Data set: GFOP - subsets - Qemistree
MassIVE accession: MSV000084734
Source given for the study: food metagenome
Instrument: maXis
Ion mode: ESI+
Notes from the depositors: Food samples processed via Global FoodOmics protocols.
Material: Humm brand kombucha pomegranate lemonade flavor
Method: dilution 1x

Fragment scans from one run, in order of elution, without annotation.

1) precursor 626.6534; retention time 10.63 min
{"moz": [623.0306, 624.0327, 625.0370, 541.0015, 478.9881, 190.9010, 477.9892, 540.0084, 622.0281, 623.9537, 479.9930, 475.9972, 559.0278, 391.9834],
 "rel": [100, 68, 12, 10, 9, 8, 6, 6, 6, 4, 4, 4, 4, 4]}

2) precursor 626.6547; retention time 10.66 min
{"moz": [623.0338, 624.0323, 478.9914, 541.0082, 625.0356, 190.9018, 542.0079, 393.9755, 623.3814, 559.0201, 622.0256, 540.0057, 413.9872, 477.9813, 415.9684, 479.9965, 414.9523, 476.9912],
 "rel": [100, 55, 11, 10, 9, 7, 7, 6, 5, 5, 4, 4, 4, 4, 4, 4, 3, 3]}

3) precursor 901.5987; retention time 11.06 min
{"moz": [901.5953, 87.0451, 475.2890, 533.3337, 417.2434, 899.6291, 899.9540, 765.4974, 190.9009],
 "rel": [100, 8, 5, 5, 5, 3, 3, 3, 3]}

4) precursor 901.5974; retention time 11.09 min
{"moz": [901.5945, 649.4143, 899.6171, 591.3658, 99.0812, 899.9587],
 "rel": [100, 7, 6, 5, 4, 4]}

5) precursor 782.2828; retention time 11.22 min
{"moz": [782.2920, 467.3091, 496.3263, 438.2872, 699.4792, 554.8727, 175.1305, 409.2692, 612.9148, 757.5161, 415.9427, 679.4608, 380.2426, 454.9716, 670.4533, 416.2734, 513.0038, 609.0773, 612.4208, 641.9360, 496.8323, 505.3451, 409.7662, 186.1233, 493.3236],
 "rel": [100, 16, 13, 12, 11, 10, 7, 7, 7, 7, 7, 6, 6, 6, 6, 6, 6, 6, 5, 5, 5, 5, 5, 5, 5]}

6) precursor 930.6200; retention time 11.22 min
{"moz": [930.6209, 475.2906, 765.5013, 928.1249, 707.4631, 533.3276, 591.3746, 881.5852, 928.6476, 649.4139, 157.1249, 708.4557, 229.1409, 824.5165, 823.5317, 650.4083],
 "rel": [100, 5, 5, 4, 4, 4, 3, 3, 3, 3, 3, 3, 3, 2, 2, 2]}

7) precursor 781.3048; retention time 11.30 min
{"moz": [467.3029, 525.3462, 117.0929, 380.2489, 186.1247, 454.9628, 583.8938, 641.4446, 447.2906, 496.3275, 554.3744, 612.9137, 699.9729, 409.2651, 409.7648, 641.9457, 389.2506, 435.2833, 351.2243, 438.2933, 757.5165, 512.6729, 679.4515, 778.5538, 493.3165, 513.0125, 410.2638, 583.3936, 268.8253, 273.1806, 570.7135, 612.4110, 555.3793],
 "rel": [100, 98, 75, 72, 71, 67, 62, 61, 60, 60, 57, 54, 51, 46, 45, 43, 42, 40, 40, 40, 39, 38, 38, 38, 37, 37, 36, 36, 36, 36, 36, 35, 32]}

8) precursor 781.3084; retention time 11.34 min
{"moz": [467.3176, 554.8733, 438.2865, 525.3514, 409.7669, 513.0115, 679.4658, 493.3287, 117.0908, 583.3906, 728.4891, 641.4406, 583.9023, 447.2977, 493.6584, 699.4769, 415.9375, 496.3266, 612.4058, 233.1758, 641.9313, 525.8505, 186.1217, 496.8281, 435.2840, 380.7430, 757.5201, 454.9663, 389.2523, 493.9988, 175.1308, 409.2699, 512.6512, 99.0818, 438.7828, 468.3151],
 "rel": [100, 99, 94, 84, 82, 81, 81, 76, 72, 70, 68, 67, 67, 66, 66, 66, 64, 64, 62, 59, 59, 58, 57, 56, 55, 52, 51, 45, 45, 44, 43, 43, 41, 40, 40, 40]}

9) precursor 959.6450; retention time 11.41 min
{"moz": [959.6396, 707.4568, 475.2954, 87.0449, 200.1243, 533.3383, 957.6416, 417.2485, 881.5739, 708.4656, 957.1678, 823.5391, 649.4265, 650.4175, 939.6292, 955.6572, 765.5013, 99.0819, 591.3868],
 "rel": [100, 7, 6, 6, 5, 5, 5, 4, 4, 3, 3, 3, 3, 3, 3, 3, 3, 3, 2]}

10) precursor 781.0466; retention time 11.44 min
{"moz": [583.8932, 641.4345, 435.2775, 454.9675, 641.9465, 583.3926, 554.3766, 409.2676, 493.3272, 525.8539, 612.9081, 267.1774, 438.2877, 473.9825, 496.8379, 512.6747, 525.3446, 380.2450, 409.7844, 526.3508, 613.4079, 186.1185, 757.5154, 670.9576, 313.1973, 447.3015, 513.3368, 545.3666, 474.3151, 415.9317, 496.3344, 532.3583, 758.0151, 699.9755, 467.2929, 506.3423],
 "rel": [100, 79, 67, 65, 63, 63, 58, 55, 52, 52, 49, 46, 45, 44, 43, 42, 41, 41, 41, 40, 40, 39, 39, 39, 39, 38, 38, 37, 36, 36, 36, 35, 35, 34, 32, 32]}

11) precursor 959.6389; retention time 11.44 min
{"moz": [959.6385, 957.1545, 307.2609, 707.4639, 957.6465, 823.5517, 591.3781, 765.5045, 287.1895, 87.0449, 955.6473, 175.1355, 417.2425],
 "rel": [100, 7, 6, 5, 5, 4, 4, 4, 4, 3, 3, 3, 3]}

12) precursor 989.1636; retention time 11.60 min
{"moz": [989.1619, 707.4553, 986.7062, 986.1746, 765.5044, 650.4186, 939.6118, 591.3722, 475.2767, 203.1315],
 "rel": [100, 6, 6, 5, 5, 5, 4, 4, 4, 3]}

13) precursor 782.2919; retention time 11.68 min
{"moz": [782.2873, 583.3859, 641.9402, 525.3467, 438.2894, 416.2752, 496.8365, 554.3723, 415.9346, 612.9197, 473.9769, 641.4368, 612.4297, 670.4504, 435.2849, 493.3308, 409.2715, 380.2463, 467.3078, 699.9690, 583.9004, 532.3627, 621.4124, 671.4740, 757.5164, 447.2921, 737.4990, 699.4728, 729.0005, 670.9604, 389.2532, 728.4957, 467.8112, 516.8525, 767.5204, 438.7892],
 "rel": [100, 12, 10, 9, 8, 8, 8, 8, 8, 7, 7, 7, 6, 6, 6, 6, 6, 6, 6, 6, 5, 5, 5, 5, 5, 5, 5, 5, 4, 4, 4, 4, 4, 4, 4, 4]}

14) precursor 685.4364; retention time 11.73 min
{"moz": [685.4372, 685.2548],
 "rel": [100, 1]}

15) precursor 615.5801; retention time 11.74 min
{"moz": [615.5795],
 "rel": [100]}

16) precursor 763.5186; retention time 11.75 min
{"moz": [101.0712, 102.0726, 467.3083, 474.3226, 98.0757, 761.5394, 493.6609],
 "rel": [100, 7, 3, 3, 3, 3, 2]}

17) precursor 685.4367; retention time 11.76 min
{"moz": [685.4365],
 "rel": [100]}

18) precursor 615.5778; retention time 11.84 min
{"moz": [615.5820, 615.4672],
 "rel": [100, 5]}

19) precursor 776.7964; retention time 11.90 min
{"moz": [409.2685, 438.2904, 493.3265, 512.6771, 583.3904, 525.3472, 157.1028, 612.4064, 525.8525, 513.0103, 583.8953, 473.9848, 496.3352, 389.2511, 728.5025, 699.4775, 612.9144, 117.0928, 467.3094, 641.4330, 380.2451, 532.3597, 438.7855, 532.0273, 670.9601, 699.9800, 313.2003, 435.2887, 454.9675, 642.4380, 108.0889, 641.9231, 415.9365, 493.6616, 552.0336, 377.2427],
 "rel": [100, 97, 96, 90, 80, 73, 73, 72, 70, 67, 65, 64, 64, 62, 61, 61, 60, 59, 59, 56, 55, 53, 52, 50, 50, 49, 49, 48, 48, 42, 42, 41, 41, 41, 40, 40]}

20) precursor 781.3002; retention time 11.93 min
{"moz": [583.3875, 496.3307, 612.4162, 438.2928, 670.4579, 409.2650, 467.3054, 612.9077, 435.2816, 554.3702, 728.5015, 454.9684, 641.4284, 737.5029, 380.2456, 699.9836, 641.9382, 416.2709, 525.3478, 532.0220, 699.4783, 559.5234, 117.0904, 474.3181, 377.2416, 380.7463, 512.6746, 729.4958, 670.9583, 496.8358, 473.9727, 99.0788, 513.3456, 396.9311, 215.1459, 493.3365],
 "rel": [100, 93, 80, 72, 69, 66, 59, 59, 58, 58, 57, 52, 50, 49, 47, 45, 44, 42, 41, 40, 39, 37, 37, 36, 36, 35, 34, 34, 33, 33, 31, 30, 30, 29, 29, 29]}

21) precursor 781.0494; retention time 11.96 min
{"moz": [467.3060, 454.9681, 583.3916, 641.4340, 554.3674, 699.9711, 438.2908, 612.4232, 415.9398, 641.9368, 438.7950, 737.4974, 409.2726, 435.2878, 493.6636, 157.1032, 551.3661, 570.7174, 554.8698, 447.2892, 467.8079, 473.9729, 496.8331, 525.8511, 493.3327, 699.4758, 532.6917, 559.5158, 525.3527, 496.3295, 729.0015, 758.0172, 380.2473, 493.9984, 555.3860, 700.4740],
 "rel": [100, 88, 87, 74, 71, 69, 69, 67, 62, 60, 59, 58, 58, 57, 56, 55, 54, 51, 50, 48, 47, 46, 45, 44, 44, 44, 41, 40, 40, 40, 40, 38, 37, 37, 37, 37]}

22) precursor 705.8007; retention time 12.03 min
{"moz": [705.8000, 423.2613, 452.2932, 551.3276, 607.3942, 591.3792, 663.4640, 495.2687, 481.8149, 690.1387],
 "rel": [100, 10, 8, 8, 6, 6, 6, 5, 5, 4]}

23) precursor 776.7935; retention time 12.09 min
{"moz": [473.9799, 583.3911, 467.3099, 493.3263, 554.8724, 415.9403, 435.2891, 409.2667, 496.3326, 454.9705, 438.2851, 513.0069, 380.2473, 554.3726, 670.9675, 117.0908, 512.6737, 612.4160, 389.2552, 474.3167, 699.4755, 641.4321, 496.8288, 525.3481, 416.2715, 447.2977, 313.1971, 438.7800, 641.9323, 532.0192, 757.5242, 467.8171, 583.8888, 157.1064, 612.8966, 525.8634],
 "rel": [100, 97, 95, 92, 90, 89, 87, 85, 78, 76, 72, 72, 70, 67, 60, 58, 58, 57, 56, 56, 54, 51, 49, 49, 48, 47, 45, 43, 41, 39, 39, 39, 38, 37, 37, 36]}

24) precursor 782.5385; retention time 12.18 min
{"moz": [782.5393, 496.3265, 583.3911, 554.3739, 612.4143, 641.4321, 612.9183, 583.8944, 438.2902, 473.9827, 532.3651, 493.3283, 525.3503, 525.8529, 699.4783, 699.9795, 415.9378, 454.9711, 474.3172, 409.2621, 641.9340, 380.7476, 554.8721, 438.7812, 467.8073, 670.4587, 551.3718, 670.9579, 505.3372, 700.4812, 313.1939, 621.4175, 99.0824, 117.0925, 467.3102, 729.0043],
 "rel": [100, 7, 6, 6, 5, 5, 5, 5, 5, 5, 4, 4, 4, 4, 4, 4, 4, 4, 4, 3, 3, 3, 3, 3, 3, 3, 3, 3, 3, 2, 2, 2, 2, 2, 2, 2]}

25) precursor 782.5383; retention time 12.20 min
{"moz": [782.5382, 612.4161, 583.3921, 554.3681, 438.2898, 496.3248, 467.3119, 583.8917, 757.5088, 728.4995, 525.3542, 525.8534, 409.2701, 474.3194, 532.3597, 641.4260, 670.4536, 416.2739, 447.2895, 699.4750, 513.0084, 641.9282, 380.2445, 612.9166, 700.4785, 415.9399, 554.8671, 473.9870, 467.8097, 435.2831, 351.2275, 175.1348, 670.9563, 551.3729, 377.2463, 512.6807],
 "rel": [100, 6, 6, 6, 6, 5, 5, 5, 5, 5, 5, 4, 4, 4, 4, 4, 4, 3, 3, 3, 3, 3, 3, 3, 3, 3, 3, 3, 3, 3, 3, 3, 3, 3, 3, 3]}

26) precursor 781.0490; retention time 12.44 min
{"moz": [438.2888, 612.4159, 467.3099, 525.3544, 416.2745, 409.2633, 474.3122, 380.2449, 583.3944, 496.3259, 473.9784, 729.0034, 641.4352, 612.9087, 186.1238, 496.8322, 512.6754, 670.9539, 554.8729, 699.9708, 670.4526, 438.7895, 699.4874, 215.1441, 397.2628, 493.3243, 554.3674, 467.8138, 435.2848, 389.2502, 493.9994, 532.3599, 313.1984, 505.3330, 513.3467, 613.4130],
 "rel": [100, 96, 83, 74, 73, 73, 73, 71, 66, 66, 64, 57, 56, 55, 55, 54, 53, 53, 53, 51, 51, 46, 44, 43, 42, 40, 39, 38, 38, 37, 36, 36, 36, 35, 34, 34]}

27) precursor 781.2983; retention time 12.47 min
{"moz": [409.2671, 612.4154, 467.3064, 473.9861, 438.2860, 435.2910, 757.5170, 583.3859, 728.5004, 525.3585, 409.7651, 380.2463, 525.8503, 554.3783, 699.9843, 416.2754, 496.3325, 670.4562, 641.9337, 612.9149, 554.8796, 415.9360, 583.8937, 728.9973, 493.3299, 496.8356, 671.4622, 737.5079, 513.0121, 729.4935, 641.4359, 454.9715, 468.3161, 570.7114, 377.2471, 342.2214],
 "rel": [100, 98, 95, 92, 79, 77, 77, 73, 69, 65, 64, 64, 62, 62, 60, 59, 57, 54, 53, 50, 49, 48, 45, 45, 41, 41, 41, 41, 36, 36, 34, 33, 33, 33, 32, 31]}

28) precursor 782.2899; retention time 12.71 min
{"moz": [782.2894, 467.3050, 525.3481, 583.3926, 554.3700, 409.2707, 473.9836, 612.4207, 496.8378, 496.3317, 641.4281, 670.9568, 474.3170, 467.8145, 554.8754, 699.4683, 435.2806, 371.2420, 532.0236, 438.2861, 415.9406, 512.6736, 454.9701, 583.8907, 671.4583, 642.4338, 493.9946, 117.0923, 641.9295, 551.3719, 670.4508, 380.2464, 389.2539, 493.3207, 758.0167, 603.4143],
 "rel": [100, 6, 5, 4, 4, 3, 3, 3, 3, 3, 3, 3, 3, 3, 3, 3, 3, 3, 3, 2, 2, 2, 2, 2, 2, 2, 2, 2, 2, 2, 2, 2, 2, 2, 2, 2]}

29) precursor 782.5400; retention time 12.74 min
{"moz": [782.5390, 473.9841, 583.9006, 496.3326, 641.4282, 670.4593, 554.3731, 493.6691, 435.2817, 415.9394, 467.3000, 409.2692, 525.8483, 438.2919, 612.9131, 583.3919, 554.8699, 641.9396, 525.3492, 380.2479, 117.0905, 612.4172, 416.2851, 532.0241, 670.9628, 512.6743, 454.9622, 474.3180, 699.4670, 737.5068, 496.8303, 728.9929, 551.7048, 467.8103, 358.2302, 757.5121],
 "rel": [100, 5, 5, 5, 5, 5, 4, 4, 4, 4, 4, 4, 4, 4, 3, 3, 3, 3, 3, 3, 3, 3, 3, 3, 3, 3, 3, 3, 3, 3, 3, 2, 2, 2, 2, 2]}

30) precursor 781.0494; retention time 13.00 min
{"moz": [467.3057, 583.4027, 612.4128, 554.3695, 435.2843, 551.6950, 670.4528, 493.3286, 525.3480, 380.2472, 409.2657, 438.2954, 473.9820, 496.3288, 415.9369, 371.2337, 454.9698, 670.9546, 612.9103, 396.9252, 532.0325, 493.6636, 699.4742, 474.6539, 357.9000, 757.5110, 641.9440, 641.4301, 186.1275, 728.4954, 409.7642, 583.8998, 496.8329, 737.5018, 494.0106, 389.2520],
 "rel": [100, 90, 88, 85, 79, 77, 74, 74, 72, 72, 68, 66, 66, 64, 57, 53, 53, 52, 50, 50, 50, 49, 48, 47, 45, 45, 45, 45, 44, 44, 43, 43, 42, 41, 40, 40]}
